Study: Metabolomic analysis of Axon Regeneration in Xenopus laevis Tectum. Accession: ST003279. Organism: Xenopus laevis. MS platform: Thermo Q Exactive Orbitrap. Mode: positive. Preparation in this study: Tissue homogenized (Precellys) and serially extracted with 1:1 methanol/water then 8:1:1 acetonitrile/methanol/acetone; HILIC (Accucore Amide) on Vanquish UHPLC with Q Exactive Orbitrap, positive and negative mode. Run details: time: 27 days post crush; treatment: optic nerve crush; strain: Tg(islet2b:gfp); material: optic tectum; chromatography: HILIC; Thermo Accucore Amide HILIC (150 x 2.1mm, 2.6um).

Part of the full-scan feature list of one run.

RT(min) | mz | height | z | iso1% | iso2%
2.65 | 310.2209 | 5.1e5 | - | - | -
2.65 | 308.2418 | 5.0e5 | - | - | -
2.65 | 742.4471 | 4.9e5 | - | - | -
2.65 | 449.2852 | 4.8e5 | - | - | -
2.65 | 196.2052 | 4.7e5 | - | - | -
2.65 | 752.5123 | 4.7e5 | 1 | 35 | -
2.65 | 371.0906 | 4.6e5 | - | - | -
2.65 | 541.2598 | 4.6e5 | - | - | -
2.65 | 158.1533 | 4.6e5 | - | - | -
2.65 | 258.2780 | 4.5e5 | - | - | -
2.65 | 132.0028 | 4.5e5 | - | - | -
2.65 | 272.2935 | 4.4e5 | - | - | -
2.65 | 340.3196 | 4.4e5 | - | - | -
2.65 | 186.1845 | 4.4e5 | - | - | -
2.65 | 182.1897 | 4.3e5 | - | - | -
2.65 | 228.2313 | 4.2e5 | - | - | -
2.65 | 195.1485 | 4.2e5 | - | - | -
2.65 | 527.2723 | 4.2e5 | 1 | 37 | 35
2.65 | 114.1276 | 4.2e5 | - | - | -
2.65 | 303.1191 | 4.1e5 | - | - | -
2.65 | 478.2910 | 4.1e5 | - | - | -
2.65 | 581.3636 | 4.1e5 | - | - | -
2.65 | 652.4087 | 4.0e5 | - | - | -
2.65 | 719.3502 | 3.9e5 | - | - | -
2.65 | 481.2597 | 3.9e5 | - | - | -
2.65 | 119.0852 | 3.9e5 | - | - | -
2.65 | 119.1177 | 3.8e5 | - | - | -
2.65 | 127.1226 | 3.8e5 | - | - | -
2.65 | 372.2575 | 3.7e5 | - | - | -
2.65 | 421.3155 | 3.6e5 | - | - | -
2.65 | 571.2980 | 3.6e5 | - | - | -
2.65 | 763.3759 | 3.6e5 | - | - | -
2.65 | 195.1220 | 3.6e5 | - | - | -
2.65 | 251.1843 | 3.5e5 | - | - | -
2.65 | 280.2988 | 3.5e5 | - | - | -
2.65 | 349.3278 | 3.5e5 | - | - | -
2.65 | 155.1439 | 3.4e5 | - | - | -
2.65 | 121.9741 | 3.4e5 | - | - | -
2.65 | 240.1795 | 3.4e5 | - | - | -
2.65 | 696.4348 | 3.3e5 | - | - | -
2.65 | 521.3338 | 3.3e5 | - | - | -
2.65 | 133.0756 | 3.3e5 | - | - | -
2.65 | 319.2812 | 3.3e5 | - | - | -
2.65 | 336.2358 | 3.3e5 | - | - | -
2.65 | 340.3559 | 3.2e5 | - | - | -
2.65 | 632.3016 | 3.0e5 | - | - | -
2.65 | 472.3611 | 2.9e5 | - | - | -
2.65 | 416.2834 | 2.9e5 | - | - | -
2.65 | 786.4730 | 2.9e5 | - | - | -
2.65 | 242.2468 | 2.9e5 | - | - | -
2.65 | 356.3143 | 2.9e5 | - | - | -
2.65 | 393.2840 | 2.8e5 | - | - | -
2.65 | 180.0583 | 2.8e5 | - | - | -
2.65 | 465.2592 | 2.8e5 | - | - | -
2.65 | 740.4604 | 2.8e5 | - | - | -
2.65 | 526.4291 | 2.8e5 | - | - | -
2.65 | 239.1479 | 2.8e5 | - | - | -
2.65 | 615.3243 | 2.8e5 | - | - | -
2.65 | 200.2001 | 2.8e5 | - | - | -
2.65 | 482.4030 | 2.7e5 | - | - | -
2.65 | 372.2416 | 2.7e5 | - | - | -
2.65 | 796.5386 | 2.7e5 | - | - | -
2.65 | 659.3503 | 2.7e5 | - | - | -
2.65 | 214.2157 | 2.6e5 | - | - | -
2.65 | 91.0535 | 2.6e5 | - | - | -
2.65 | 633.2946 | 2.6e5 | - | - | -
2.65 | 296.2418 | 2.6e5 | - | - | -
2.65 | 146.9798 | 2.6e5 | - | - | -
2.65 | 200.2365 | 2.5e5 | - | - | -
2.65 | 506.3226 | 2.4e5 | - | - | -
2.65 | 499.2200 | 2.4e5 | - | - | -
2.65 | 276.2675 | 2.3e5 | - | - | -
2.65 | 468.3872 | 2.2e5 | - | - | -
2.65 | 449.3467 | 2.2e5 | - | - | -
2.65 | 144.1378 | 2.2e5 | - | - | -
2.65 | 202.1794 | 2.2e5 | - | - | -
2.65 | 525.2859 | 2.1e5 | - | - | -
2.65 | 212.2000 | 2.1e5 | - | - | -
2.65 | 122.0962 | 2.1e5 | - | - | -
2.65 | 669.4155 | 2.0e5 | - | - | -
2.65 | 362.2459 | 2.0e5 | - | - | -
2.65 | 129.1383 | 1.9e5 | - | - | -
2.65 | 362.3036 | 1.9e5 | - | - | -
2.65 | 155.1536 | 1.8e5 | - | - | -
2.65 | 188.1638 | 1.8e5 | - | - | -
2.65 | 285.3253 | 1.8e5 | - | - | -
2.65 | 391.1917 | 1.8e5 | - | - | -
2.65 | 289.1398 | 1.8e5 | - | - | -
2.65 | 614.4804 | 1.8e5 | - | - | -
2.65 | 389.2492 | 1.7e5 | - | - | -
2.65 | 560.4133 | 1.7e5 | - | - | -
2.65 | 116.1433 | 1.7e5 | - | - | -
2.65 | 629.3119 | 1.6e5 | - | - | -
2.65 | 713.4413 | 1.6e5 | - | - | -
2.65 | 155.1173 | 1.6e5 | - | - | -
2.65 | 400.3040 | 1.6e5 | - | - | -
2.65 | 386.2365 | 1.5e5 | - | - | -
2.65 | 156.0416 | 1.5e5 | - | - | -
2.65 | 703.3762 | 1.5e5 | - | - | -
2.65 | 334.2857 | 1.5e5 | - | - | -
2.65 | 286.2727 | 1.5e5 | - | - | -
2.65 | 554.9031 | 1.5e5 | - | - | -
2.65 | 424.3615 | 1.5e5 | - | - | -
2.65 | 222.1692 | 1.4e5 | - | - | -
2.65 | 291.1285 | 1.4e5 | - | - | -
2.65 | 405.0517 | 1.4e5 | - | - | -
2.65 | 438.3770 | 1.4e5 | - | - | -
2.65 | 209.2004 | 1.4e5 | - | - | -
2.65 | 570.4549 | 1.3e5 | - | - | -
2.65 | 213.2316 | 1.2e5 | - | - | -
2.65 | 240.2675 | 1.2e5 | - | - | -
2.66 | 118.0861 | 8.3e5 | - | - | -
2.66 | 208.1171 | 3.1e5 | - | - | -
2.66 | 198.0969 | 2.6e5 | - | - | -
2.68 | 182.1030 | 1.5e6 | 1 | 8 | -
2.68 | 175.0010 | 4.0e5 | - | - | -
2.68 | 159.0271 | 3.3e5 | - | - | -
2.68 | 215.1246 | 2.9e5 | - | - | -
2.68 | 288.2884 | 2.1e5 | - | - | -
2.68 | 480.2879 | 1.9e5 | - | - | -
2.68 | 200.0535 | 1.8e5 | - | - | -
2.68 | 173.0778 | 1.5e5 | - | - | -
2.68 | 272.0993 | 1.2e5 | - | - | -
2.72 | 318.2779 | 1.5e6 | - | - | -
2.72 | 348.3246 | 1.3e6 | - | - | -
2.72 | 342.3354 | 1.3e6 | - | - | -
2.72 | 520.3309 | 1.2e6 | - | - | -
2.72 | 301.3282 | 1.2e6 | - | - | -
2.72 | 654.3955 | 9.9e5 | 1 | 41 | 25
2.72 | 631.2987 | 8.6e5 | - | - | -
2.72 | 284.3214 | 7.8e5 | - | - | -
2.72 | 685.3899 | 7.8e5 | - | - | -
2.72 | 284.3382 | 7.4e5 | - | - | -
2.72 | 497.2339 | 6.3e5 | - | - | -
2.72 | 299.3047 | 6.3e5 | - | - | -
2.72 | 154.0718 | 5.8e5 | - | - | -
2.72 | 178.0717 | 5.6e5 | - | - | -
2.72 | 585.2859 | 5.1e5 | - | - | -
2.72 | 675.3245 | 5.0e5 | - | - | -
2.72 | 376.3558 | 4.4e5 | - | - | -
2.72 | 71.0820 | 4.3e5 | - | - | -
2.72 | 300.2884 | 4.1e5 | - | - | -
2.72 | 773.4409 | 4.0e5 | - | - | -
2.72 | 268.2108 | 3.9e5 | - | - | -
2.72 | 374.2608 | 3.7e5 | - | - | -
2.72 | 483.2463 | 3.7e5 | - | - | -
2.72 | 763.3761 | 3.6e5 | - | - | -
2.72 | 115.1229 | 3.4e5 | - | - | -
2.72 | 313.3644 | 3.3e5 | - | - | -
2.72 | 554.3147 | 3.0e5 | - | - | -
2.72 | 274.1696 | 2.9e5 | - | - | -
2.72 | 87.7038 | 2.9e5 | - | - | -
2.72 | 538.3409 | 2.9e5 | - | - | -
2.72 | 569.3118 | 2.9e5 | - | - | -
2.72 | 789.3310 | 2.9e5 | - | - | -
2.72 | 354.4078 | 2.8e5 | - | - | -
2.72 | 743.4499 | 2.7e5 | - | - | -
2.72 | 174.1483 | 2.7e5 | - | - | -
2.72 | 784.4867 | 2.5e5 | - | - | -
2.72 | 390.3351 | 2.5e5 | - | - | -
2.72 | 177.0877 | 2.4e5 | - | - | -
2.72 | 677.3206 | 2.3e5 | - | - | -
2.72 | 394.3509 | 2.3e5 | - | - | -
2.72 | 333.3274 | 2.2e5 | - | - | -
2.72 | 992.4832 | 2.0e5 | - | - | -
2.72 | 460.2671 | 2.0e5 | - | - | -
2.72 | 495.0883 | 2.0e5 | - | - | -
2.72 | 425.2852 | 2.0e5 | - | - | -
2.72 | 87.7059 | 1.9e5 | - | - | -
2.72 | 87.6996 | 1.8e5 | - | - | -
2.72 | 162.1272 | 1.8e5 | - | - | -
2.72 | 87.7014 | 1.8e5 | - | - | -
2.72 | 159.1123 | 1.7e5 | - | - | -
2.72 | 578.9031 | 1.6e5 | - | - | -
2.72 | 697.4360 | 1.6e5 | - | - | -
2.72 | 340.2566 | 1.6e5 | - | - | -
2.72 | 342.1001 | 1.5e5 | - | - | -
2.72 | 388.3194 | 1.5e5 | - | - | -
2.72 | 550.6262 | 1.5e5 | - | - | -
2.72 | 91.8627 | 1.4e5 | - | - | -
2.72 | 504.3357 | 1.4e5 | - | - | -
2.72 | 434.2649 | 1.3e5 | - | - | -
2.77 | 195.0982 | 2.5e5 | - | - | -
2.77 | 372.2418 | 2.3e5 | - | - | -
2.77 | 330.1985 | 1.8e5 | - | - | -
2.77 | 753.5151 | 1.5e5 | - | - | -
2.80 | 95.0605 | 1.5e6 | - | - | -
2.80 | 100.1122 | 1.4e6 | - | - | -
2.80 | 87.1000 | 1.2e6 | - | - | -
2.80 | 69.0452 | 9.8e5 | - | - | -
2.80 | 409.1816 | 8.1e5 | - | - | -
2.80 | 121.0160 | 7.8e5 | - | - | -
2.80 | 597.3372 | 7.8e5 | - | - | -
2.80 | 87.0920 | 7.5e5 | - | - | -
2.80 | 81.0451 | 6.9e5 | - | - | -
2.80 | 321.1296 | 6.7e5 | - | - | -
2.80 | 123.0789 | 6.1e5 | - | - | -
2.80 | 631.2983 | 5.9e5 | - | - | -
2.80 | 106.0457 | 5.8e5 | - | - | -
2.80 | 103.0948 | 5.2e5 | - | - | -
